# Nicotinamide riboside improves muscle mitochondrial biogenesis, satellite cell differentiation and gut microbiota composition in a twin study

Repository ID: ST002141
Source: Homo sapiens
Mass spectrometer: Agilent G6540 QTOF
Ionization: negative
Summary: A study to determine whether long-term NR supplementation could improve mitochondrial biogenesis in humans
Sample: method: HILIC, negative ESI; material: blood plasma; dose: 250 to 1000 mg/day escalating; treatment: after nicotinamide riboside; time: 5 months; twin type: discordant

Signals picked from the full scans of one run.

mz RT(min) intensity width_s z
811.010 5.26 8.0e2 18 -
556.989 5.26 7.8e2 4 -
502.996 5.26 7.7e2 15 -
368.988 5.27 1.0e3 6 -
597.002 5.27 9.8e2 32 -
423.001 5.27 9.5e2 13 -
468.995 5.27 9.4e2 65 -
430.996 5.27 9.2e2 28 -
442.995 5.27 8.6e2 10 -
630.994 5.27 8.6e2 5 -
366.993 5.27 7.8e2 13 -
268.988 5.28 9.8e2 18 -
343.045 5.28 8.5e2 13 -
588.994 5.28 7.7e2 21 -
240.992 5.29 9.6e2 12 -
324.993 5.30 1.1e3 20 -
218.989 5.30 1.1e3 48 -
536.997 5.30 1.1e3 10 -
455.001 5.30 9.6e2 24 -
332.999 5.30 9.3e2 19 -
702.997 5.30 9.0e2 37 -
354.989 5.30 8.6e2 8 -
380.996 5.30 8.0e2 6 -
132.868 5.30 7.9e2 6 -
514.998 5.31 1.1e3 18 -
384.993 5.31 1.0e3 15 -
585.001 5.31 1.0e3 17 -
713.001 5.31 9.6e2 28 -
458.989 5.31 9.5e2 17 -
228.991 5.31 9.2e2 9 -
486.992 5.31 9.0e2 9 -
209.003 5.31 7.7e2 10 -
364.997 5.31 7.7e2 12 -
705.002 5.31 7.6e2 26 -
280.985 5.32 1.2e3 5 -
490.993 5.32 1.1e3 33 -
522.998 5.32 9.8e2 14 -
505.006 5.32 9.6e2 4 -
288.996 5.32 8.9e2 12 -
508.995 5.32 8.8e2 32 -
579.003 5.32 8.6e2 15 -
587.002 5.32 8.5e2 42 -
786.999 5.32 8.3e2 4 -
530.996 5.32 7.9e2 13 -
272.996 5.32 7.8e2 12 -
440.997 5.33 1.0e3 15 -
450.997 5.33 1.0e3 25 -
71.014 5.33 9.3e2 15 -
551.001 5.33 9.3e2 9 -
483.005 5.33 8.9e2 7 -
448.994 5.33 8.9e2 8 -
274.995 5.33 8.6e2 34 -
192.990 5.33 8.1e2 15 -
668.996 5.33 7.7e2 7 -
350.992 5.34 1.1e3 12 -
180.988 5.34 1.1e3 29 -
101.024 5.34 9.4e2 13 -
466.998 5.34 9.3e2 28 -
368.993 5.34 9.2e2 4 -
444.982 5.34 9.2e2 12 -
647.004 5.34 8.9e2 7 -
659.002 5.34 8.6e2 7 -
553.000 5.34 8.2e2 10 -
354.996 5.34 8.1e2 17 -
250.995 5.35 9.9e2 14 -
498.999 5.35 9.5e2 14 -
374.992 5.35 9.3e2 19 -
632.999 5.35 8.9e2 20 -
628.997 5.35 8.8e2 21 -
259.001 5.37 1.2e3 20 -
118.993 5.37 1.0e3 18 -
314.991 5.37 1.0e3 12 -
264.996 5.37 9.0e2 5 -
687.000 5.37 9.0e2 18 -
612.996 5.37 8.0e2 19 -
212.993 5.37 7.9e2 7 -
487.005 5.38 8.2e2 6 -
617.000 5.38 8.1e2 7 -
446.993 5.38 8.0e2 18 -
412.989 5.38 7.9e2 6 -
176.998 5.38 7.8e2 14 -
729.004 5.38 7.7e2 67 -
421.000 5.39 1.0e3 7 -
322.997 5.39 8.4e2 6 -
526.997 5.39 8.0e2 20 -
560.999 5.39 7.8e2 23 -
350.996 5.40 1.1e3 9 -
464.998 5.40 7.7e2 12 -
480.993 5.40 7.7e2 6 -
280.982 5.41 1.2e3 6 -
394.983 5.41 1.1e3 17 -
505.001 5.41 1.1e3 5 -
432.999 5.41 1.1e3 19 -
402.998 5.41 9.5e2 16 -
436.997 5.41 9.2e2 10 -
794.959 5.41 8.1e2 13 -
529.002 5.41 7.8e2 15 -
336.991 5.42 1.1e3 12 -
785.008 5.42 9.2e2 4 -
510.995 5.42 8.1e2 26 -
715.008 5.42 8.0e2 9 -
717.002 5.42 8.0e2 17 -
598.997 5.42 7.8e2 12 -
420.992 5.43 9.7e2 7 -
490.998 5.43 9.2e2 23 -
368.988 5.43 8.9e2 5 -
456.991 5.43 8.8e2 13 -
482.997 5.43 8.8e2 5 -
701.000 5.43 8.0e2 20 -
61.988 5.44 1.1e3 11 -
522.993 5.44 9.6e2 5 -
406.996 5.44 9.3e2 14 -
458.992 5.44 9.2e2 25 -
546.997 5.44 8.9e2 34 -
131.035 5.44 8.4e2 12 -
602.993 5.44 8.3e2 12 -
583.003 5.44 8.2e2 5 -
94.995 5.45 1.1e3 20 -
422.996 5.45 1.1e3 8 -
386.991 5.45 9.1e2 27 -
588.996 5.45 9.1e2 5 -
637.001 5.45 8.9e2 12 -
567.003 5.45 7.9e2 4 -
240.991 5.45 7.7e2 12 -
342.989 5.46 9.4e2 8 -
558.993 5.47 9.1e2 5 -
536.997 5.47 8.3e2 10 -
769.005 5.47 8.2e2 23 -
408.996 5.48 1.1e3 9 -
502.993 5.48 8.1e2 19 -
338.993 5.49 1.2e3 9 -
719.006 5.49 8.7e2 13 -
585.004 5.50 8.6e2 6 -
418.000 5.51 1.0e3 2 -
632.991 5.51 9.9e2 7 -
188.983 5.51 9.8e2 4 -
837.006 5.51 8.5e2 7 -
699.002 5.51 7.7e2 12 -
388.996 5.53 7.8e2 21 -
489.000 5.53 7.6e2 9 -
610.998 5.56 8.1e2 12 -
505.003 5.58 8.2e2 6 -
341.001 5.59 8.8e2 6 -
384.936 5.63 1.2e3 4 -
520.911 5.63 1.1e3 4 -
382.994 5.63 8.1e2 5 -
400.999 5.64 8.7e2 12 -
179.056 5.64 8.4e2 4 -
436.990 5.64 7.7e2 5 -
452.997 5.65 1.0e3 13 -
470.998 5.65 9.8e2 19 -
392.982 5.65 8.2e2 6 -
490.990 5.66 9.8e2 7 -
617.007 5.66 8.3e2 4 -
218.989 5.67 1.2e3 10 -
482.997 5.67 9.3e2 14 -
426.989 5.67 8.8e2 15 -
134.865 5.67 8.8e2 3 -
298.994 5.67 8.7e2 13 -
522.997 5.68 8.9e2 13 -
408.992 5.69 9.8e2 12 -
508.998 5.69 8.7e2 4 -
506.994 5.70 8.1e2 10 -
336.993 5.70 8.0e2 11 -
623.000 5.70 7.9e2 13 -
390.999 5.71 1.0e3 20 -
268.987 5.71 9.2e2 19 -
332.995 5.71 9.0e2 7 -
428.995 5.71 8.9e2 6 -
717.000 5.71 7.8e2 13 -
473.000 5.71 7.7e2 5 -
344.985 5.72 1.0e3 11 -
376.989 5.72 9.7e2 8 -
392.997 5.72 9.5e2 4 -
400.992 5.73 1.0e3 12 -
198.050 5.73 7.9e2 2 -
467.000 5.74 1.0e3 12 -
663.006 5.74 9.8e2 12 -
424.992 5.74 9.3e2 34 -
378.999 5.74 8.2e2 12 -
308.999 5.75 1.2e3 9 -
516.993 5.75 7.6e2 4 -
342.989 5.76 8.8e2 4 -
547.004 5.76 8.4e2 11 -
693.004 5.76 8.2e2 13 -
350.988 5.76 7.7e2 12 -
569.006 5.77 7.7e2 13 -
450.993 5.78 1.0e3 31 -
649.001 5.78 9.6e2 16 -
341.002 5.78 9.6e2 8 -
485.001 5.78 9.1e2 9 -
801.014 5.78 8.6e2 5 -
454.994 5.78 8.4e2 14 -
336.989 5.78 8.2e2 6 -
394.985 5.78 8.1e2 22 -
332.999 5.78 8.1e2 6 -
582.999 5.78 7.8e2 26 -
418.995 5.79 1.1e3 11 -
346.996 5.79 1.0e3 7 -
432.997 5.79 9.9e2 18 -
